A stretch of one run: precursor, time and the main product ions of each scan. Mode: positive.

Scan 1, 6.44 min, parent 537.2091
{95.8749, 85.3; 167.0907, 69.1; 175.0770, 63.2; 235.1284, 73.5; 237.0857, 51.5; 261.0865, 55.9; 268.0432, 55.9; 289.1204, 57.4; 322.0388, 51.5; 325.9796, 48.5; 354.8764, 50.0; 371.1712, 73.5; 457.2516, 100.0; 534.4267, 63.2}

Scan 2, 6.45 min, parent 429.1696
{158.9623, 59.1; 181.1596, 28.2; 284.2711, 42.3; 293.1678, 32.4; 311.2925, 100.0; 347.7741, 56.3; 359.2357, 63.4; 371.1553, 42.3; 371.1936, 18.3; 379.0689, 47.9; 422.3604, 14.1; 422.9864, 45.1}

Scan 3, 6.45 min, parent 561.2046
{220.9294, 100.0; 239.0572, 98.0; 260.2799, 87.8; 266.1664, 85.7; 287.1440, 91.9; 290.9779, 77.5; 293.1703, 81.7; 331.1710, 81.7; 345.7209, 89.8; 371.1685, 100.0; 374.2291, 77.5; 432.8716, 89.8; 490.2654, 77.5; 549.4521, 77.5}

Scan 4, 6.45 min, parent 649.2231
{135.0022, 61.0; 138.0091, 76.3; 172.1164, 84.8; 215.0845, 66.1; 257.0789, 71.2; 297.1142, 59.3; 317.1430, 64.4; 338.1470, 72.9; 361.9872, 76.3; 364.2324, 84.8; 370.3735, 86.5; 371.1717, 100.0; 431.1259, 62.7; 579.0353, 79.6}

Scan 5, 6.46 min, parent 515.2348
{115.0173, 55.2; 143.0152, 48.3; 185.1161, 60.4; 220.0015, 58.6; 221.1928, 79.3; 273.2493, 74.1; 275.1013, 50.0; 326.2348, 82.8; 343.0248, 50.0; 343.9728, 100.0; 371.1434, 68.9; 372.1682, 86.2; 401.2191, 56.9; 405.8368, 67.2}

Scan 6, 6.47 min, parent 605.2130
{110.1081, 59.7; 158.9594, 67.7; 177.0497, 67.7; 253.0800, 82.2; 276.8635, 62.9; 288.9274, 74.2; 292.9093, 58.1; 335.1269, 59.7; 343.2053, 61.3; 465.1115, 71.0; 470.1989, 85.5; 537.3895, 71.0; 585.2097, 58.1; 602.3492, 100.0}

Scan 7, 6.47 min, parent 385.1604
{116.9657, 100.0; 117.0691, 79.3; 244.0882, 22.6; 292.3170, 26.4; 366.3891, 54.7}

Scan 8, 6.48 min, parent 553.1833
{105.0733, 46.7; 115.9605, 42.1; 168.9482, 51.4; 283.2417, 39.3; 306.2086, 35.5; 313.1848, 58.0; 357.1525, 34.6; 357.2278, 34.6; 413.1343, 39.3; 423.9452, 33.6; 470.2162, 43.9; 520.3265, 41.1; 550.4180, 36.5; 551.3494, 100.0}

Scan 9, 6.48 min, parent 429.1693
{158.9720, 91.9; 162.9438, 37.8; 211.1244, 70.3; 255.0786, 43.2; 261.1346, 56.7; 264.9532, 40.5; 300.1855, 59.4; 311.2895, 100.0; 312.2870, 71.6; 329.2143, 41.9; 380.1778, 41.9; 383.1446, 12.2; 427.2869, 31.1}

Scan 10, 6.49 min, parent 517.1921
{135.0114, 78.9; 143.0197, 73.7; 155.0714, 70.2; 229.1394, 86.0; 236.8741, 84.2; 240.1815, 77.2; 279.3228, 93.0; 289.9838, 75.5; 310.6721, 100.0; 338.3847, 78.9; 377.0061, 71.9; 414.1867, 75.5; 481.1897, 96.5; 490.2783, 84.2}

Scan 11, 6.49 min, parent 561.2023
{202.0622, 50.0; 211.0376, 58.3; 236.0936, 58.3; 249.0999, 69.4; 269.1586, 51.4; 271.0886, 75.0; 280.9051, 48.6; 280.9618, 52.8; 288.8563, 52.8; 371.1589, 100.0; 373.1554, 55.6; 385.4581, 61.1; 411.2190, 50.0; 461.1581, 59.7}

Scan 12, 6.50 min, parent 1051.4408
{311.6688, 10.3; 319.1841, 10.3; 331.2215, 8.6; 365.0949, 8.9; 371.1584, 9.6; 376.7897, 8.9; 407.1768, 11.9; 414.0490, 10.3; 426.8878, 10.3; 476.1994, 9.1; 537.3886, 100.0; 538.3994, 50.2; 539.3968, 18.9; 901.0234, 10.3}

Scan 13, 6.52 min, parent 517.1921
{143.0152, 100.0; 171.0630, 36.8; 245.1607, 35.9; 252.9880, 32.5; 267.1704, 34.2; 289.8922, 35.0; 315.1256, 40.2; 322.0385, 37.6; 347.1542, 36.8; 360.6854, 37.6; 371.1711, 36.8; 383.0119, 48.7; 405.1631, 39.3; 511.8126, 35.9}

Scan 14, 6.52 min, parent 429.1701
{121.8853, 37.2; 158.9669, 42.5; 164.9212, 39.4; 175.0768, 39.4; 263.1646, 40.4; 271.9018, 42.5; 281.0485, 53.2; 290.1532, 40.4; 301.1309, 38.3; 311.2874, 100.0; 324.0775, 38.3; 329.1852, 59.6; 372.1756, 38.3; 425.9958, 42.5}

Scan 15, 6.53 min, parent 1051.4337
{129.0587, 8.6; 193.0052, 6.8; 281.3188, 9.5; 332.8461, 7.3; 439.1423, 8.8; 536.3972, 7.1; 537.3912, 100.0; 537.7291, 7.4; 538.3978, 23.0; 539.3952, 19.3; 576.1360, 8.4; 635.2499, 7.3; 767.3380, 9.6; 920.4715, 7.8}

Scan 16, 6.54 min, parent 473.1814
{134.8426, 51.4; 222.2595, 40.3; 227.1493, 55.6; 272.0167, 38.9; 272.0856, 50.0; 318.1039, 61.1; 371.1613, 100.0; 382.2683, 45.8; 388.1080, 50.0; 426.8138, 43.1; 443.3063, 44.5; 471.3128, 75.0; 471.3430, 48.6; 471.5418, 18.1}

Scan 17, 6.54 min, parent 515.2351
{105.0039, 71.9; 115.0227, 79.7; 128.9457, 64.1; 143.0143, 62.5; 145.0115, 62.5; 161.1929, 68.8; 302.8915, 60.9; 304.3758, 64.1; 327.1914, 64.1; 371.1511, 57.8; 371.2470, 65.6; 372.1673, 57.8; 445.2444, 92.2; 498.3360, 100.0}

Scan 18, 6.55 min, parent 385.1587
{153.0605, 92.6; 155.1284, 66.7; 160.1132, 81.5; 163.1496, 100.0; 199.0604, 57.4; 201.9066, 92.6; 205.9224, 61.1; 209.0674, 74.1; 238.2176, 75.9; 299.7407, 77.8; 331.1925, 51.8; 332.0877, 92.6; 345.6614, 96.3; 383.4093, 57.4}

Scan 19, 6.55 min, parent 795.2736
{135.0067, 100.0; 177.0204, 64.9; 281.9167, 68.4; 283.1478, 70.2; 284.8953, 64.9; 365.1747, 75.4; 376.2413, 63.1; 387.1440, 64.9; 422.8182, 63.1; 537.3948, 89.4; 538.3904, 89.4; 559.7349, 68.4; 612.1234, 70.2; 793.4858, 63.1}

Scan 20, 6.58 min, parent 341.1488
{128.0118, 51.6; 144.9588, 81.3; 218.1896, 7.8; 235.0062, 57.8; 244.9115, 48.4; 255.2248, 59.4; 258.2672, 56.3; 300.6926, 57.8; 328.1786, 100.0}

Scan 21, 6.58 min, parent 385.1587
{131.0038, 38.9; 135.1247, 33.3; 183.0530, 79.7; 191.0691, 72.2; 206.0882, 96.3; 208.9351, 68.5; 216.2711, 70.4; 265.9325, 81.5; 309.2006, 63.0; 311.8098, 48.2; 383.2653, 48.2; 383.3159, 100.0}

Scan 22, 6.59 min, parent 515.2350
{105.0019, 24.8; 115.0215, 20.8; 116.0248, 23.3; 123.1145, 23.8; 143.0181, 100.0; 144.0258, 20.8; 175.0901, 24.8; 184.8832, 20.3; 230.1347, 18.8; 258.9617, 21.3; 390.1536, 20.8; 445.2445, 18.8; 445.2739, 20.8; 513.3132, 21.8}

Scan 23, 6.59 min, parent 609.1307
{133.0873, 61.5; 139.0418, 61.5; 214.9589, 61.5; 226.9574, 60.0; 259.1635, 64.6; 260.8227, 69.2; 289.1947, 66.1; 325.1786, 60.0; 341.2616, 63.1; 486.9875, 67.7; 519.2827, 78.4; 592.2657, 67.7; 606.4592, 66.1; 607.4141, 100.0}

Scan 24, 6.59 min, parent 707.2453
{99.0440, 100.0; 200.9350, 85.0; 226.9544, 76.7; 372.1599, 56.7; 373.9748, 83.3; 386.2675, 78.4; 402.1562, 56.7; 437.8880, 75.0; 501.4912, 75.0; 616.3212, 63.4; 619.4330, 68.4; 657.3810, 60.0; 682.8781, 70.0; 692.1201, 68.4}

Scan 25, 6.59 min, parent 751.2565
{130.9924, 58.3; 216.9009, 51.2; 266.7478, 47.6; 279.1566, 60.7; 310.1953, 47.6; 390.2991, 42.8; 392.1769, 51.2; 399.2183, 52.4; 452.2390, 47.6; 521.2302, 53.6; 537.3865, 100.0; 638.4647, 47.6; 651.1448, 52.4; 730.4836, 79.8}

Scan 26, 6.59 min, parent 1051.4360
{150.9747, 5.0; 276.8006, 5.0; 364.0347, 4.6; 369.1906, 5.0; 371.2011, 5.5; 416.6856, 5.1; 524.0513, 4.8; 537.3900, 100.0; 538.3978, 51.1; 539.3957, 17.3; 540.3994, 4.9; 541.3965, 7.8; 542.4205, 4.6; 579.3319, 4.7}

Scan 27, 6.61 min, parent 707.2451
{107.9675, 57.3; 173.0760, 56.0; 185.8886, 61.3; 226.9545, 100.0; 242.9284, 50.7; 271.0755, 57.3; 277.2213, 50.7; 280.8985, 49.3; 297.2375, 53.3; 395.1860, 61.3; 537.4120, 54.7; 627.2295, 52.0; 650.4238, 64.0; 707.2556, 50.7}

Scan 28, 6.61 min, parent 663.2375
{219.9777, 88.3; 265.9585, 92.2; 289.1439, 98.0; 309.0991, 98.0; 340.7870, 100.0; 371.1512, 88.3; 376.3186, 80.4; 419.1676, 82.3; 420.8522, 90.2; 444.1407, 88.3; 471.4815, 98.0; 549.0786, 84.3; 619.8344, 92.2; 659.3171, 84.3}

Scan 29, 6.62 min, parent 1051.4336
{289.1778, 5.8; 371.1589, 5.3; 376.2066, 4.3; 399.7209, 4.9; 413.0170, 4.7; 439.9812, 4.1; 453.0647, 4.1; 488.2049, 4.1; 536.9646, 5.1; 537.3923, 100.0; 538.3965, 25.8; 539.3978, 10.3; 721.3195, 4.9; 734.0598, 4.5}

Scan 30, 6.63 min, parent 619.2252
{245.0953, 67.2; 257.1170, 67.2; 286.9513, 73.1; 310.2093, 62.7; 345.2435, 68.7; 436.1530, 73.1; 473.1640, 70.2; 507.9523, 100.0; 515.7285, 68.7; 567.7922, 71.6; 587.9337, 74.6; 610.3374, 65.7; 617.3897, 64.2; 617.4515, 100.0}

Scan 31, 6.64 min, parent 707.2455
{135.0044, 71.1; 226.9604, 100.0; 273.0681, 73.1; 295.9213, 76.9; 321.0286, 82.7; 323.9988, 75.0; 327.9011, 69.2; 336.9291, 69.2; 360.0810, 67.3; 369.2250, 67.3; 371.1609, 69.2; 393.2615, 76.9; 439.1967, 75.0; 538.3952, 80.8}

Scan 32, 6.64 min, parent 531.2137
{105.0001, 82.7; 106.0016, 60.3; 132.9885, 65.5; 143.0160, 68.9; 184.8997, 96.5; 189.0907, 55.1; 211.0289, 87.9; 227.1613, 63.8; 257.1365, 67.2; 276.9231, 100.0; 294.8643, 62.0; 300.1337, 72.4; 467.2859, 60.3; 484.1718, 72.4}

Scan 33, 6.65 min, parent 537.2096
{136.1189, 47.1; 268.1797, 45.7; 271.1440, 50.0; 286.1596, 45.7; 303.8550, 54.3; 309.0813, 67.1; 311.2088, 60.0; 369.2034, 100.0; 371.1624, 58.6; 435.2676, 45.7; 447.1065, 50.0; 507.2837, 45.7; 523.4039, 68.5; 524.7390, 51.4}

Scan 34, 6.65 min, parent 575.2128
{134.9534, 96.2; 184.0235, 84.6; 216.1304, 80.8; 226.9512, 82.7; 297.2132, 82.7; 298.3363, 90.4; 351.1929, 82.7; 384.1694, 76.9; 393.2081, 76.9; 451.2233, 100.0; 516.2073, 78.8; 522.2844, 75.0; 531.1641, 78.8; 545.9764, 78.8}

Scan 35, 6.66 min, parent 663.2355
{123.9395, 100.0; 151.9642, 78.4; 267.0792, 76.5; 275.0646, 84.3; 292.9192, 84.3; 359.0466, 100.0; 363.0401, 92.1; 405.8201, 88.3; 444.4213, 88.3; 524.8210, 84.3; 579.1301, 76.5; 580.9660, 74.5; 661.3667, 90.2; 661.7148, 84.3}

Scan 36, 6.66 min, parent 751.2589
{158.9617, 70.0; 175.0346, 84.0; 218.9308, 76.0; 221.1599, 82.0; 240.9561, 70.0; 260.8932, 70.0; 302.1920, 72.0; 382.1474, 100.0; 385.1765, 84.0; 387.1203, 72.0; 425.2072, 70.0; 437.1548, 70.0; 438.3000, 72.0; 530.9761, 100.0}

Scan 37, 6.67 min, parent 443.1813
{137.9455, 56.8; 276.8765, 27.0; 325.3110, 94.6; 357.1407, 100.0; 361.3734, 13.5; 397.2933, 91.9; 441.2090, 40.5}

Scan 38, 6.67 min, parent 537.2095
{129.0202, 84.6; 129.9873, 69.2; 142.9385, 67.3; 148.0469, 84.6; 191.1376, 78.8; 229.0066, 76.9; 309.6833, 80.8; 350.1790, 100.0; 362.8351, 65.4; 369.2021, 75.0; 373.1280, 75.0; 401.2182, 65.4; 472.7695, 69.2; 490.2776, 65.4}

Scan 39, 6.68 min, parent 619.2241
{209.0327, 64.8; 225.1079, 60.6; 234.9967, 56.3; 240.9532, 62.0; 256.9571, 76.1; 294.0852, 80.3; 369.2054, 66.2; 400.7997, 59.2; 414.1780, 77.5; 533.3449, 64.8; 537.3862, 100.0; 577.3304, 91.5; 580.3183, 57.8; 583.2322, 64.8}

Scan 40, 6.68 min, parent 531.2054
{104.9977, 90.0; 106.9955, 88.0; 143.0194, 90.0; 185.2051, 100.0; 341.9817, 92.0; 343.2121, 86.0; 349.2076, 74.0; 371.6915, 90.0; 379.1418, 76.0; 430.1462, 90.0; 462.7830, 74.0; 473.1720, 84.0; 514.0704, 76.0; 525.9476, 84.0}

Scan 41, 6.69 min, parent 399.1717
{106.0711, 54.8; 107.0511, 49.3; 111.8713, 41.1; 115.9689, 52.0; 142.9385, 46.6; 175.0582, 42.5; 282.2439, 37.0; 283.2613, 100.0; 311.2938, 56.1; 334.1252, 61.7}

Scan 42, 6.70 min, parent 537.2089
{148.8278, 53.7; 184.0721, 58.2; 223.1236, 100.0; 239.1460, 55.2; 318.8531, 70.1; 327.1660, 52.2; 329.2175, 56.7; 342.0370, 71.6; 369.2118, 59.7; 370.2150, 59.7; 415.8933, 67.2; 505.3302, 62.7; 534.3856, 53.7; 535.3667, 56.7}

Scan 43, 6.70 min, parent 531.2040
{144.0185, 68.8; 153.9135, 71.9; 161.0261, 78.1; 165.0693, 64.1; 167.1805, 71.9; 184.8939, 75.0; 244.8802, 84.4; 273.2784, 71.9; 291.2729, 85.9; 343.9612, 67.2; 344.3599, 65.6; 349.1857, 100.0; 448.4078, 84.4; 528.3189, 68.8}

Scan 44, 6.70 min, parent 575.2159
{123.1232, 71.7; 171.0837, 98.2; 179.9986, 69.8; 199.0911, 88.7; 212.1520, 68.0; 215.0725, 100.0; 294.1092, 66.1; 331.8735, 66.1; 371.1585, 73.6; 409.1467, 79.3; 437.1548, 75.5; 493.3322, 71.7; 525.2679, 64.2; 573.4064, 69.8}

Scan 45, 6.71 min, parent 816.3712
{226.9482, 5.8; 241.9179, 8.0; 297.1960, 7.0; 313.1887, 7.8; 396.1833, 6.5; 397.9243, 5.8; 398.8737, 6.4; 426.1599, 7.5; 537.3920, 100.0; 538.3975, 40.0; 539.3782, 20.8; 539.4010, 6.5; 539.4075, 13.7; 685.7722, 7.4}

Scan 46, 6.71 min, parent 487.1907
{128.9547, 82.1; 208.1302, 91.1; 215.9725, 76.8; 271.9804, 55.4; 275.1967, 71.4; 287.7003, 100.0; 329.8498, 66.1; 336.8996, 75.0; 350.8200, 50.0; 365.1440, 73.2; 401.1586, 67.9; 417.3233, 75.0; 419.1753, 67.9; 485.2712, 91.1}

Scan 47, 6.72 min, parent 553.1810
{184.8806, 55.6; 201.0704, 75.9; 209.1567, 72.2; 234.9147, 81.5; 298.9597, 55.6; 313.1918, 88.9; 314.1866, 68.5; 319.9384, 55.6; 341.3053, 100.0; 348.0302, 59.3; 371.2050, 53.7; 432.2215, 74.1; 437.0513, 68.5; 550.6392, 55.6}

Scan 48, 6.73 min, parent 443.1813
{107.9696, 84.6; 160.9379, 86.6; 174.9321, 51.9; 209.1251, 69.2; 236.9722, 100.0; 258.2320, 78.9; 272.1514, 67.3; 360.1150, 90.4; 385.1887, 92.3; 386.7527, 38.5; 404.9390, 90.4; 407.7353, 76.9; 438.4421, 46.2; 440.4156, 34.6}

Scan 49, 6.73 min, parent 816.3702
{163.1268, 25.0; 300.1510, 25.5; 302.1508, 24.5; 308.8787, 23.9; 308.9067, 20.7; 333.1042, 20.7; 372.1604, 22.3; 377.0603, 21.7; 406.8235, 19.6; 537.3929, 100.0; 538.4041, 47.8; 539.4044, 20.1; 539.8094, 20.1; 690.9740, 19.6}

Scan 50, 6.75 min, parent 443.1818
{111.0416, 60.6; 129.9876, 46.5; 180.1832, 49.3; 224.8308, 54.9; 261.1303, 100.0; 262.1360, 98.6; 267.0992, 50.7; 287.9846, 59.1; 303.8383, 93.0; 345.9839, 46.5; 353.1246, 49.3; 374.8758, 46.5; 428.0735, 50.7; 437.1849, 60.6}

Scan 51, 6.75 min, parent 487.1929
{162.9411, 89.1; 236.7610, 100.0; 240.9999, 97.8; 305.1476, 50.0; 332.0628, 78.2; 336.7907, 97.8; 360.9505, 47.8; 383.1527, 63.1; 386.9879, 41.3; 401.1634, 84.8; 420.1751, 67.4; 420.2077, 54.3; 474.1522, 65.2; 478.3522, 93.5}

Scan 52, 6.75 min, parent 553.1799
{158.9671, 66.0; 199.0887, 86.8; 263.1973, 100.0; 265.8029, 52.8; 284.2477, 64.2; 313.1790, 58.5; 372.4334, 47.2; 385.1656, 71.7; 388.2458, 64.2; 465.2364, 58.5; 487.3570, 67.9; 537.2327, 58.5; 550.6335, 58.5; 551.2733, 86.8}

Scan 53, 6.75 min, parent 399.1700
{196.1036, 54.4; 283.2570, 78.9; 287.1037, 33.3; 311.3008, 100.0; 331.2291, 31.1; 397.4726, 42.2}

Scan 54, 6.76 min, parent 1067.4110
{141.9839, 23.6; 243.9472, 24.7; 251.8816, 23.0; 314.1847, 24.7; 385.1786, 39.6; 393.0015, 23.6; 498.7766, 25.9; 537.3774, 31.6; 553.3759, 89.1; 553.3932, 100.0; 555.3678, 24.7; 555.4260, 23.6; 817.2539, 24.7; 879.3622, 31.0}

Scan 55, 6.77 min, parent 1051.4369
{182.8728, 1.8; 226.9126, 1.9; 301.1693, 1.8; 318.7152, 1.8; 351.1339, 2.3; 394.0201, 2.0; 404.9874, 1.8; 470.2899, 2.1; 537.3938, 100.0; 538.3130, 1.9; 538.3969, 39.3; 539.3948, 14.7; 540.3882, 3.3; 541.3978, 2.2}

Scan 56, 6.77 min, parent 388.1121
{121.1023, 61.5; 125.0590, 43.1; 131.0791, 69.2; 139.1053, 64.6; 149.0928, 66.1; 167.1088, 58.4; 176.1083, 63.0; 194.1325, 60.0; 276.1186, 100.0; 277.1320, 64.6; 296.3155, 41.5; 329.2435, 55.4; 385.1694, 64.6; 386.1818, 56.9}

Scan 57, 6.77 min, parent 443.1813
{234.9912, 75.4; 237.2451, 49.0; 268.0368, 32.1; 273.1441, 96.3; 359.1415, 100.0; 385.1694, 66.1; 404.7311, 58.5; 415.3991, 9.4; 419.7998, 51.0; 434.8201, 62.2}

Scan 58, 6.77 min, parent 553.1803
{95.0097, 46.2; 115.9692, 36.1; 128.9617, 43.7; 139.0724, 29.4; 225.0009, 36.1; 238.9742, 31.1; 284.2611, 32.8; 308.1588, 33.6; 313.1740, 100.0; 370.2281, 36.1; 385.7907, 31.1; 454.9820, 35.3; 494.2132, 36.1; 551.6331, 57.1}

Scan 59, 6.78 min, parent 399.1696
{107.9614, 31.5; 141.0179, 53.4; 188.8364, 37.0; 217.1063, 52.0; 265.1414, 46.6; 271.8890, 41.1; 285.0804, 37.0; 311.2927, 100.0; 339.1653, 47.9; 342.3506, 53.4; 378.2945, 39.7; 396.2514, 41.1}

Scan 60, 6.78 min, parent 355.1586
{101.0387, 100.0; 147.0947, 82.7; 321.1644, 51.9; 351.2831, 25.0; 353.1844, 69.3}

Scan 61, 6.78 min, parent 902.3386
{212.1350, 20.5; 328.2150, 13.1; 336.9294, 13.1; 342.8259, 12.1; 348.9295, 11.8; 371.1592, 11.8; 385.1817, 28.2; 388.2458, 100.0; 531.3211, 14.0; 537.4083, 42.5; 538.4058, 27.1; 539.4006, 12.3; 553.3769, 12.1; 577.1404, 11.5}

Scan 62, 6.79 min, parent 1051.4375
{227.9510, 1.7; 333.6783, 1.3; 385.2316, 1.4; 408.2499, 1.5; 418.9232, 1.4; 441.0339, 1.4; 537.3929, 100.0; 537.7742, 1.7; 538.2256, 1.8; 538.3972, 36.4; 539.3967, 14.5; 540.3997, 2.8; 541.4151, 1.4; 836.2751, 1.4}

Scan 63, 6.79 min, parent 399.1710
{137.1007, 50.0; 178.0415, 18.5; 198.7825, 31.5; 230.1046, 35.9; 267.1250, 29.3; 270.2013, 23.9; 281.1687, 34.8; 283.2542, 100.0; 311.2934, 44.5; 334.7699, 38.0}

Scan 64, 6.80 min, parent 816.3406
{154.0594, 9.5; 171.0110, 9.5; 305.1820, 8.3; 360.6704, 8.4; 372.8441, 8.3; 391.8105, 8.6; 404.4505, 10.5; 537.2921, 12.1; 537.3923, 100.0; 538.3029, 10.1; 538.3890, 34.3; 538.4806, 8.8; 539.3709, 8.4; 539.4221, 15.6}

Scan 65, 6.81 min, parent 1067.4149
{226.9694, 38.7; 265.9585, 34.3; 313.1828, 63.5; 385.1709, 32.1; 423.0640, 33.6; 486.1446, 34.3; 523.7097, 34.3; 537.4003, 38.0; 551.4036, 31.4; 553.3781, 100.0; 554.3948, 56.2; 577.1495, 30.7; 720.2562, 38.0; 1049.9800, 32.1}

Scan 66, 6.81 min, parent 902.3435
{156.9558, 36.1; 195.1152, 34.7; 384.1854, 31.2; 385.1786, 56.2; 386.1814, 40.3; 388.2447, 32.6; 388.8574, 31.2; 390.2637, 33.3; 460.6966, 30.6; 537.3894, 100.0; 538.3911, 66.0; 539.4210, 52.8; 541.4151, 32.6; 771.9322, 32.6}

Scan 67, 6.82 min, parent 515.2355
{106.9977, 25.9; 115.0240, 68.8; 133.0413, 32.3; 143.0162, 100.0; 144.0217, 22.9; 145.0187, 22.4; 161.0295, 46.5; 182.0525, 22.9; 250.1784, 19.4; 271.0851, 23.5; 301.2241, 24.1; 385.1806, 18.2; 394.1815, 19.4; 447.7592, 19.4}

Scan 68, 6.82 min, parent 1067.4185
{192.9416, 29.1; 226.9483, 19.9; 313.1812, 24.8; 314.1920, 25.7; 337.1445, 23.8; 377.7096, 60.7; 403.9940, 20.9; 537.4038, 28.1; 553.3668, 100.0; 554.3789, 29.1; 663.2109, 22.8; 853.2234, 20.4; 941.9834, 18.9; 1006.3051, 22.8}

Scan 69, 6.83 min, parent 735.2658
{132.9839, 56.9; 161.0943, 60.0; 195.0706, 78.4; 259.9169, 61.5; 266.1174, 61.5; 268.9593, 61.5; 288.9204, 56.9; 307.9837, 78.4; 334.0090, 66.1; 377.1798, 61.5; 402.2318, 100.0; 547.0840, 63.1; 574.3268, 58.4; 666.2384, 76.9}

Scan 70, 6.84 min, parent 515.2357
{104.9996, 25.1; 112.9603, 29.3; 115.0196, 25.1; 133.0265, 33.5; 133.0459, 22.0; 143.0143, 100.0; 146.9665, 26.2; 161.0135, 22.0; 237.0118, 22.5; 326.9969, 23.6; 339.1611, 23.0; 349.3083, 23.0; 482.3034, 23.0; 505.8638, 31.4}

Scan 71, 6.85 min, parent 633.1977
{98.0738, 58.6; 159.1225, 65.5; 175.0347, 93.1; 269.1095, 82.8; 293.2192, 96.6; 303.2240, 75.9; 322.8139, 65.5; 328.2217, 79.3; 358.1798, 68.9; 378.2629, 70.7; 408.9094, 100.0; 516.3431, 65.5; 538.4088, 63.8; 563.3616, 67.2}

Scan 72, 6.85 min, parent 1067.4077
{226.9573, 26.0; 278.2062, 27.3; 313.1813, 57.1; 340.1552, 26.6; 371.1664, 46.1; 447.0898, 27.3; 481.7310, 32.5; 538.4067, 32.5; 538.6212, 37.7; 539.4114, 27.3; 549.5821, 32.5; 553.3760, 100.0; 555.3810, 27.9; 687.2274, 27.9}

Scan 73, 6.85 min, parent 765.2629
{133.9841, 82.0; 167.9612, 84.0; 208.0413, 78.0; 250.1812, 90.0; 251.1205, 70.0; 270.8591, 86.0; 273.1733, 88.0; 337.8466, 74.0; 360.8365, 80.0; 409.2113, 92.0; 488.2881, 94.0; 490.8423, 100.0; 538.3878, 82.0; 539.3640, 72.0}

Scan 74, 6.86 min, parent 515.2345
{105.0019, 29.2; 106.0037, 12.6; 115.0238, 18.1; 116.0270, 23.1; 133.0300, 14.1; 143.0169, 100.0; 153.1789, 11.9; 158.9633, 12.6; 163.0201, 13.0; 171.0736, 13.7; 174.9348, 11.9; 184.8888, 14.1; 243.9316, 14.4; 377.2693, 11.9}

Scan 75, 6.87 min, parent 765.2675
{145.9022, 54.7; 234.9270, 67.2; 242.1753, 78.1; 250.1535, 62.5; 254.1102, 57.8; 257.1555, 81.2; 269.0474, 57.8; 318.8786, 67.2; 320.3445, 67.2; 357.1941, 64.1; 537.3824, 92.2; 538.3973, 100.0; 573.9651, 62.5; 642.7974, 68.7}

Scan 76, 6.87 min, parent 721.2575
{107.9697, 69.5; 159.9648, 65.2; 175.9590, 63.8; 184.8861, 59.4; 198.1154, 78.3; 298.9180, 59.4; 322.9932, 60.9; 356.1266, 60.9; 383.1837, 60.9; 443.1140, 63.8; 447.3429, 84.1; 601.4169, 59.4; 653.2088, 60.9; 719.5085, 100.0}

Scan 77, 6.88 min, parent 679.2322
{163.0760, 45.1; 248.8237, 24.8; 353.8429, 25.6; 360.8483, 22.6; 370.9061, 37.6; 427.1313, 30.8; 536.5546, 36.8; 537.4025, 46.6; 557.4023, 27.1; 650.3989, 27.8; 676.4705, 39.8; 677.1954, 25.6; 677.3224, 42.1; 677.4812, 100.0}

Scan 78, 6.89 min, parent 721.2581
{160.0857, 64.8; 184.8915, 100.0; 226.9426, 88.9; 268.9727, 83.3; 312.0245, 81.5; 359.1000, 77.8; 371.1618, 92.6; 468.3151, 81.5; 525.2233, 96.3; 550.1569, 74.1; 603.4100, 66.7; 607.3472, 92.6; 670.1854, 87.0; 717.9617, 66.7}

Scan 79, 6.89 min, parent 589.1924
{99.9374, 84.2; 184.9131, 54.4; 186.1276, 77.2; 274.1087, 56.2; 319.0812, 50.9; 359.2056, 66.6; 385.2006, 57.9; 417.1858, 71.9; 426.3702, 93.0; 476.2259, 89.5; 543.4551, 100.0; 560.3242, 64.9; 585.3985, 50.9; 587.3619, 54.4}

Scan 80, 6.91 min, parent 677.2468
{156.9557, 60.0; 198.9985, 60.0; 226.9496, 43.5; 244.8428, 54.1; 249.0620, 42.4; 271.1244, 81.2; 408.7121, 47.1; 419.2325, 47.1; 465.2270, 45.9; 538.4019, 100.0; 543.1759, 63.6; 631.5930, 48.3; 673.1812, 45.9; 674.6124, 44.7}

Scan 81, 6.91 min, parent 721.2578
{120.9576, 79.5; 282.9467, 83.7; 343.1349, 79.5; 385.1570, 89.8; 411.1945, 87.7; 415.2118, 100.0; 430.3157, 73.4; 441.2885, 81.6; 466.3223, 75.5; 518.8833, 79.5; 538.3968, 81.6; 540.7619, 75.5; 612.4235, 100.0; 618.0959, 73.4}

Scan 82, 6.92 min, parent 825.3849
{135.0066, 22.2; 311.2596, 48.1; 312.2650, 56.1; 441.8615, 25.4; 496.3562, 21.7; 535.6367, 23.3; 537.3907, 100.0; 538.3965, 29.6; 539.3893, 32.3; 539.4249, 22.2; 540.4056, 24.9; 643.4374, 21.7; 645.1854, 29.1; 823.5859, 25.4}

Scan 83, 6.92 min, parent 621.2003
{150.9648, 64.4; 168.9342, 95.9; 171.0135, 60.3; 188.9537, 58.9; 226.9602, 56.2; 240.9687, 78.1; 242.9499, 79.4; 263.0386, 56.2; 293.1101, 67.1; 371.1778, 60.3; 409.1468, 57.5; 411.1405, 67.1; 537.3864, 100.0; 579.3314, 71.2}

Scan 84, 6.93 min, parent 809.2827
{107.9674, 45.4; 146.9786, 46.5; 162.0050, 57.0; 226.9542, 61.7; 254.9671, 51.2; 294.1707, 52.3; 385.1657, 58.1; 451.7224, 47.7; 459.3174, 54.7; 537.3911, 51.2; 538.3902, 100.0; 584.8728, 43.0; 595.0002, 41.9; 598.9975, 45.4}

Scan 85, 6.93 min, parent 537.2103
{99.0380, 67.7; 111.0436, 70.8; 117.0583, 73.8; 161.0767, 69.3; 197.9780, 89.3; 217.0943, 78.5; 219.1313, 70.8; 221.1423, 70.8; 246.0934, 84.6; 247.1217, 73.8; 260.1609, 75.4; 299.0692, 93.8; 369.2049, 100.0; 533.8422, 80.0}

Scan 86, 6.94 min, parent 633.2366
{226.9574, 70.9; 252.8836, 70.9; 262.1003, 72.7; 268.0952, 67.3; 318.6864, 69.1; 339.2933, 76.3; 361.8771, 89.1; 367.8801, 100.0; 419.2735, 70.9; 525.7109, 74.5; 583.6561, 81.8; 591.3651, 89.1; 599.8116, 85.4; 620.6373, 69.1}

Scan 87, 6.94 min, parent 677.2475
{178.7885, 79.6; 251.2373, 67.8; 265.9584, 59.3; 266.2668, 67.8; 447.6710, 71.2; 462.8435, 57.6; 465.9402, 71.2; 483.2307, 84.7; 487.4707, 55.9; 514.7617, 64.4; 537.3975, 100.0; 539.3922, 72.9; 544.1879, 79.6; 608.1120, 57.6}

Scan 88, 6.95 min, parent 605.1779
{128.9480, 42.0; 130.1577, 38.4; 184.8940, 33.0; 189.0414, 30.3; 218.9575, 27.7; 231.0051, 30.3; 235.9621, 35.7; 250.9409, 29.5; 264.0760, 42.0; 291.8747, 38.4; 304.2404, 31.2; 306.8392, 28.6; 356.4344, 29.5; 537.3974, 100.0}

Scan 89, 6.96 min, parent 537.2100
{128.9572, 75.0; 162.9388, 78.6; 223.1359, 100.0; 233.0243, 87.5; 260.1579, 94.6; 339.0370, 75.0; 356.7692, 91.1; 369.2076, 100.0; 385.1264, 73.2; 465.3608, 75.0; 471.4775, 78.6; 499.6036, 80.4; 507.2890, 76.8; 515.5165, 85.7}

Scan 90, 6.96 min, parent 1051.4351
{369.2103, 1.3; 537.2685, 1.1; 537.3932, 100.0; 538.3961, 37.5; 539.3928, 13.2; 540.3954, 3.4}

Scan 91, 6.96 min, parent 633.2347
{133.1011, 74.0; 158.9670, 94.0; 184.8861, 74.0; 226.9517, 100.0; 230.9176, 70.0; 253.1149, 70.0; 306.1252, 78.0; 328.1465, 76.0; 371.1668, 78.0; 435.6920, 72.0; 516.7735, 70.0; 526.0400, 84.0; 537.3986, 76.0; 603.9332, 98.0}

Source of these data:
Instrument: maXis
Preparation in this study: Compounds diluted from 10 mM DMSO stock into methanol to 10 µM; Kinetex C18 column, 7 min water-acetonitrile gradient with 0.1% formic acid, Bruker maXis qTOF, positive ESI, data-dependent MS/MS.
Extract: methanol
Method: Bruker maXis qTOF, C18, positive ESI, data-dependent MS/MS
Material: HETISINE
Run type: standard
Data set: Pretwick Phytochemical Library (NIH)
